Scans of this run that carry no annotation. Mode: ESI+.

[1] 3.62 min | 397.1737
(148.0770,119)
(176.1081,123)
(192.1394,143)
(193.1436,32)
(216.1385,141)
(234.1504,999)
(235.1548,126)

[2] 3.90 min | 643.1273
(333.0641,999)
(334.0647,180)
(335.0627,71)
(542.2537,229)
(543.2557,49)

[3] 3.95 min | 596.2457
(126.0227,164)
(199.1504,89)
(208.0652,133)
(209.1329,164)
(215.1849,67)
(227.1432,170)
(319.2432,185)
(337.2558,714)
(338.2588,168)
(462.2662,999)
(463.2756,246)
(464.2641,95)
(545.3035,81)
(572.2626,111)

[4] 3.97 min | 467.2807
(84.0832,234)
(110.0740,105)
(156.0779,104)
(194.1190,999)
(195.1211,138)
(196.1316,105)
(237.1245,123)
(239.1405,248)
(350.2087,744)
(351.2138,107)
(368.2191,257)
(450.2579,131)
(465.1911,127)
(467.2859,496)

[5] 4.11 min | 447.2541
(84.0815,53)
(95.0916,50)
(175.1183,64)
(197.0741,56)
(206.1182,47)
(311.1844,51)
(369.0680,98)
(387.0747,91)
(445.2571,205)
(447.2563,999)

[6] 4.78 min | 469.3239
(135.1170,99)
(159.1197,164)
(161.1349,118)
(173.1340,99)
(355.2639,671)
(356.2676,180)
(411.2209,308)
(429.2322,559)
(430.2352,175)
(431.2782,449)
(447.2413,999)
(448.2459,249)
(465.2517,789)
(466.2598,241)

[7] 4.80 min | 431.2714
(93.0733,31)
(121.1021,52)
(133.1016,20)
(145.1011,33)
(159.1172,34)
(185.1319,32)
(201.1701,20)
(213.1644,21)
(215.1814,21)
(227.1799,23)
(337.2533,33)
(355.2661,117)
(373.2697,23)
(431.2771,999)

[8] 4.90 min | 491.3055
(84.0835,218)
(128.0723,228)
(130.0873,303)
(183.1878,199)
(255.1712,700)
(327.1963,321)
(377.2456,187)
(404.2312,321)
(405.2374,255)
(410.2702,267)
(447.2432,372)
(465.2523,347)
(473.3005,999)
(474.3094,222)

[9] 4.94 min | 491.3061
(255.1705,189)
(411.2275,206)
(429.2306,452)
(430.2334,181)
(431.2790,251)
(445.2247,183)
(447.2423,999)
(448.2471,284)
(463.2385,215)
(465.2529,942)
(466.2595,247)
(473.3030,346)
(481.2472,307)
(483.2563,192)

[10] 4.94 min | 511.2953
(355.2639,90)
(411.2221,82)
(427.1872,67)
(429.2336,225)
(447.2419,394)
(448.2466,103)
(465.2527,453)
(465.7596,107)
(466.2511,203)
(473.2545,82)
(474.2611,66)
(474.7649,68)
(483.2615,109)
(511.3024,999)

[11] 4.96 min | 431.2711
(107.0886,136)
(147.1179,174)
(159.1216,185)
(177.1285,228)
(227.1813,143)
(355.2605,225)
(411.2332,157)
(429.2621,999)

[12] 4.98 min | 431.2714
(121.1055,34)
(147.1205,30)
(161.1358,35)
(174.1396,30)
(187.1499,31)
(198.1033,29)
(389.1862,29)
(411.2255,26)
(429.2605,114)
(429.3534,27)
(431.2767,999)

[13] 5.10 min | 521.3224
(445.2335,39)
(481.2911,66)
(505.1673,37)
(518.2890,48)
(519.3076,37)
(519.3501,48)
(521.3288,999)

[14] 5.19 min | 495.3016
(159.1201,22)
(238.9560,22)
(411.2195,23)
(429.2254,53)
(431.2390,23)
(446.2279,23)
(447.2412,100)
(449.2439,25)
(453.2610,89)
(465.2505,152)
(466.2503,46)
(483.2624,63)
(484.2659,23)
(495.3089,999)

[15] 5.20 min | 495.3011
(107.0880,122)
(159.1185,191)
(199.1495,144)
(393.2111,163)
(411.2251,197)
(429.2320,335)
(447.2425,690)
(448.2454,238)
(449.2591,119)
(453.2516,320)
(464.2458,134)
(465.2523,999)
(466.2592,369)
(483.2683,289)

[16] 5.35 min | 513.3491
(109.1027,70)
(147.1174,87)
(175.1502,71)
(199.1500,97)
(413.2340,104)
(431.2447,95)
(467.2806,72)
(495.2607,75)
(511.2383,67)
(511.3043,999)

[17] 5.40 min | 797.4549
(141.0196,520)
(163.0633,208)
(201.1622,116)
(203.1812,247)
(215.1792,152)
(217.1961,189)
(219.1764,119)
(233.1927,113)
(247.2065,120)
(405.3574,220)
(423.3618,999)
(424.3652,219)
(441.3744,750)
(442.3775,361)

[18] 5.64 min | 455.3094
(119.0872,154)
(121.1026,216)
(133.1010,176)
(149.1353,204)
(161.1330,185)
(163.1484,157)
(171.1176,237)
(173.1334,313)
(175.1479,206)
(185.1345,284)
(201.1631,175)
(413.2658,999)
(414.2704,399)
(435.2469,156)

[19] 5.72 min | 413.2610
(338.9082,48)
(370.8839,36)
(411.2513,999)
(413.2647,949)

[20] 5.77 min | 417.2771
(107.0862,11)
(119.0871,113)
(120.0910,12)
(135.0818,18)
(417.2831,999)

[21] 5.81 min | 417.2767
(107.0876,31)
(119.0866,138)
(120.0895,10)
(133.0661,6)
(135.0807,23)
(213.1619,6)
(417.2823,999)

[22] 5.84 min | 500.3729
(121.1027,360)
(149.1354,406)
(175.1496,999)
(189.1656,584)
(199.1532,351)
(203.1811,875)
(215.1809,463)
(233.1905,478)
(421.3421,504)
(439.3646,360)
(497.2705,867)
(497.3591,967)
(498.2739,360)
(498.3666,740)

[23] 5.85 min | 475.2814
(113.0598,65)
(163.1501,62)
(187.1489,91)
(189.1248,76)
(265.1123,64)
(417.2846,999)
(418.2851,261)
(473.3375,91)

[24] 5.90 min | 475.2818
(145.1024,169)
(149.1017,88)
(175.1541,93)
(185.1311,82)
(187.1449,107)
(413.2382,124)
(417.2852,446)
(431.2517,650)
(432.2490,178)
(449.2570,999)
(450.2661,178)
(467.2683,234)
(468.2717,117)
(473.3236,277)

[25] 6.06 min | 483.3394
(123.1176,41)
(413.2314,37)
(423.1907,39)
(429.2221,34)
(435.2513,54)
(437.2681,391)
(438.2676,103)
(447.2536,35)
(481.2687,36)
(483.3456,999)

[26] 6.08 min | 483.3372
(299.2604,77)
(423.1882,111)
(435.2424,53)
(437.2672,173)
(438.2683,52)
(481.2865,69)
(481.3224,47)
(483.3435,999)

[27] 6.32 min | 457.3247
(119.0879,258)
(121.1026,206)
(145.1018,254)
(149.0972,999)
(159.1180,333)
(173.1341,267)
(175.1494,353)
(185.1330,284)
(193.1604,216)
(217.1614,260)
(233.1568,272)
(245.1564,228)
(411.3254,330)
(439.3214,380)

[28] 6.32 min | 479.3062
(351.1335,809)
(387.1548,999)
(405.1617,692)
(407.1622,614)
(423.1676,999)

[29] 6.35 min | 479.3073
(405.1747,37)
(479.3127,999)

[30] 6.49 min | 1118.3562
(497.3627,398)
(498.3624,154)
(515.3708,33)
(644.0098,999)
(645.0132,185)

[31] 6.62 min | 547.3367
(80.9519,13)
(321.2480,13)
(489.3417,126)
(490.3454,23)
(545.3166,12)
(547.3449,999)

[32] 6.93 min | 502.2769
(397.2447,134)
(398.2480,36)
(415.2509,483)
(416.2528,151)
(417.2534,43)
(433.2642,623)
(434.2676,133)
(435.2674,41)
(451.2748,999)
(452.2812,235)
(453.2783,54)

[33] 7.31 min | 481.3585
(95.0873,112)
(109.1019,80)
(121.1036,127)
(135.1184,130)
(149.1340,77)
(163.1499,176)
(175.1482,166)
(189.1660,82)
(203.1806,118)
(215.1806,95)
(229.1950,89)
(423.3641,147)
(441.3710,85)
(481.3652,999)

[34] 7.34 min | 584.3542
(261.2213,42)
(279.2336,53)
(393.9865,39)
(481.3661,43)
(482.3622,39)
(543.3384,218)
(544.3398,75)
(558.0186,114)
(561.3459,999)
(562.3515,329)
(563.3586,46)
(579.3601,305)
(580.3535,168)

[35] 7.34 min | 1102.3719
(481.3665,291)
(482.3666,93)
(644.0116,999)
(645.0142,173)
(646.0142,34)

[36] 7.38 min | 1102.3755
(481.3690,310)
(482.3690,119)
(644.0130,999)
(645.0101,138)
(646.0205,31)

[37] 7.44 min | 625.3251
(477.9914,44)
(540.0077,114)
(558.0166,37)
(622.0287,999)
(623.0316,280)

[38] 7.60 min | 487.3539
(80.9537,215)
(263.0470,281)
(319.1101,748)
(320.1089,209)
(375.1696,999)
(485.3203,212)

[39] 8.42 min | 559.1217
(223.0599,967)
(358.0766,999)

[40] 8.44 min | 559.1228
(158.9667,20)
(289.0649,20)
(355.0631,19)
(357.0805,20)
(559.1311,999)

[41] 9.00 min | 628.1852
(223.0648,501)
(225.0426,226)
(267.0009,198)
(281.0482,189)
(285.0110,430)
(297.0840,101)
(299.0628,461)
(300.0598,172)
(355.0698,999)
(356.0698,371)
(357.0702,272)
(359.0302,125)
(371.1009,354)
(372.0997,117)

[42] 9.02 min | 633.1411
(75.0449,606)
(184.8918,634)
(223.0603,668)
(224.0682,524)
(225.0473,965)
(287.0130,792)
(355.0743,620)
(356.0690,730)
(357.0684,999)

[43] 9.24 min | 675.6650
(100.0783,51)
(107.0862,48)
(114.0914,95)
(128.1087,61)
(135.1164,61)
(142.1257,66)
(149.1348,119)
(170.1561,47)
(184.8909,85)
(242.8451,53)
(303.3062,217)
(321.3172,190)
(338.3422,999)
(339.3456,138)

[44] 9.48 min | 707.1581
(184.8915,974)
(223.0669,834)
(284.8152,999)
(355.0745,826)
(356.0799,900)
(357.0674,892)
(446.7184,660)

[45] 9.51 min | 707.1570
(184.8913,301)
(223.0670,298)
(284.8156,550)
(286.0161,291)
(299.0727,311)
(300.0632,387)
(352.8087,311)
(355.0692,733)
(356.0703,465)
(357.0686,999)
(358.0684,311)
(361.0242,396)
(373.0995,410)
(431.0936,521)

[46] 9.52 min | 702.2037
(167.0580,158)
(223.0644,644)
(281.0501,176)
(285.0108,267)
(286.0119,182)
(297.0848,182)
(299.0683,555)
(355.0718,999)
(356.0732,400)
(357.0671,230)
(359.0299,436)
(360.0285,269)
(371.1012,452)
(429.0902,154)

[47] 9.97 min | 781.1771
(223.0659,35)
(224.0679,17)
(285.0138,29)
(299.0645,37)
(343.0160,17)
(355.0731,44)
(356.0691,23)
(357.0715,56)
(358.0697,25)
(359.0284,24)
(361.0295,25)
(371.1034,18)
(373.1032,19)
(781.1866,999)

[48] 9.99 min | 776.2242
(223.0664,200)
(225.0436,143)
(281.0534,179)
(285.0121,169)
(299.0658,180)
(300.0643,205)
(341.0180,110)
(355.0694,999)
(356.0677,183)
(357.0708,298)
(359.0284,226)
(371.1014,271)
(372.1033,145)
(429.0905,213)

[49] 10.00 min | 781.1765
(80.9486,30)
(223.0642,22)
(281.0506,27)
(284.8129,20)
(299.0609,24)
(301.0601,27)
(355.0709,36)
(356.0675,31)
(357.0694,27)
(358.0663,24)
(361.0251,40)
(373.1001,19)
(431.0869,24)
(781.1881,999)

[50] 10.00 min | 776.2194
(223.0654,428)
(225.0441,152)
(285.0102,192)
(297.0851,165)
(299.0615,401)
(341.0157,250)
(355.0720,999)
(356.0755,387)
(357.0643,317)
(359.0287,622)
(371.0999,388)
(372.1025,189)
(429.0889,197)
(445.1235,160)

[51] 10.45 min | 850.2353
(223.0644,211)
(281.0512,107)
(285.0114,187)
(299.0635,245)
(341.0189,136)
(355.0706,999)
(356.0710,301)
(357.0711,175)
(359.0276,376)
(371.1013,345)
(372.1027,137)
(373.0945,148)
(429.0916,222)
(430.0890,144)

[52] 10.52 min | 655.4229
(218.1269,36)
(253.1085,48)
(255.1385,86)
(321.2523,48)
(353.1907,45)
(360.3224,51)
(443.3031,42)
(445.2686,202)
(446.2697,52)
(460.2969,999)
(461.2995,247)
(462.3030,74)

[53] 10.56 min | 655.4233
(115.9649,40)
(117.9630,37)
(203.1038,31)
(209.0784,33)
(237.1095,31)
(417.2398,34)
(443.2952,71)
(445.2737,333)
(446.2782,50)
(460.2953,999)
(461.2999,312)
(462.2998,41)
(478.3087,44)

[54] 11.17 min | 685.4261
(80.9499,8)
(90.9773,8)
(132.9885,9)
(197.0794,14)
(209.0779,7)
(216.9300,7)
(251.0935,7)
(683.3696,12)
(683.4651,6)
(685.4346,999)

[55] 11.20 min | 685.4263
(685.4355,999)

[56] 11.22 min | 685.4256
(685.4356,999)

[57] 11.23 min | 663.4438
(209.0787,31)
(383.1428,73)
(439.2048,319)
(440.2070,52)
(495.2678,999)
(496.2708,299)
(497.2775,66)
(551.3282,569)
(552.3309,261)
(553.3401,39)
(607.3898,407)
(608.3900,137)
(609.4003,53)
(663.4483,135)

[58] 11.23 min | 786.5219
(122.0978,260)
(124.0883,999)
(125.0910,71)
(226.9532,30)
(439.2117,63)
(495.2691,244)
(496.2734,93)
(551.3324,342)
(552.3324,132)
(553.3365,42)
(607.3919,336)
(608.3913,148)
(663.4531,263)
(664.4515,170)

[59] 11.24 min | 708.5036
(226.9539,89)
(439.2041,169)
(495.2668,832)
(496.2670,234)
(551.3296,919)
(552.3329,342)
(553.3415,83)
(607.3911,999)
(608.3961,293)
(609.4019,83)
(663.4526,779)
(664.4566,502)
(665.4620,116)
(708.5114,120)

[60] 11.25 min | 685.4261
(685.4362,999)

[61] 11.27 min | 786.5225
(122.0981,273)
(123.1016,59)
(124.0888,999)
(125.0890,95)
(216.9239,65)
(439.2083,60)
(495.2649,237)
(496.2732,97)
(551.3297,368)
(552.3372,119)
(607.3896,377)
(608.3954,183)
(663.4490,370)
(664.4556,212)

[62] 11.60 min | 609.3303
(132.9878,70)
(158.9653,93)
(200.9530,78)
(226.9539,100)
(237.1106,65)
(329.1666,47)
(567.2601,53)
(607.3181,135)
(609.3375,999)

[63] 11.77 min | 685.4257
(123.0420,780)
(156.9918,684)
(158.9660,606)
(163.0024,477)
(197.0760,443)
(216.9227,741)
(218.9232,466)
(226.9552,741)
(237.1109,999)
(275.0864,539)
(315.1892,466)
(519.2566,572)
(683.3094,494)
(683.6156,741)

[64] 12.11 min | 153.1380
(96.0824,103)
(98.0874,56)
(111.0950,18)
(124.0818,18)
(125.1083,139)
(135.0303,17)
(137.1087,19)
(151.1270,23)
(153.1402,999)

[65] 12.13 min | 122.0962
(65.0411,8)
(77.0405,60)
(79.0561,147)
(80.0555,21)
(81.0710,24)
(83.0619,8)
(92.0512,14)
(95.0514,25)
(105.0463,35)
(106.0667,253)
(107.0740,221)
(108.0772,17)
(120.0819,102)
(122.0976,999)

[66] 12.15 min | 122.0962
(77.0405,56)
(79.0561,148)
(80.0584,19)
(81.0716,36)
(92.0510,19)
(94.0667,15)
(95.0501,39)
(105.0466,40)
(106.0666,280)
(107.0744,232)
(108.0777,26)
(120.0822,108)
(122.0977,999)

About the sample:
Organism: Mus musculus
Acquired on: maXis
Preparation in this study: Samples extracted in 1:1 methanol/water with sulfamethazine, homogenized, dried and resuspended with sulfadimethoxine; C18 reversed-phase UHPLC-MS/MS on a Q-Exactive.
Sample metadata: material: feces; treatment: activating DREADD virus with C21; time: day 5 of C21; genotype: TH-Cre
Keywords: mouse, enteric nervous system
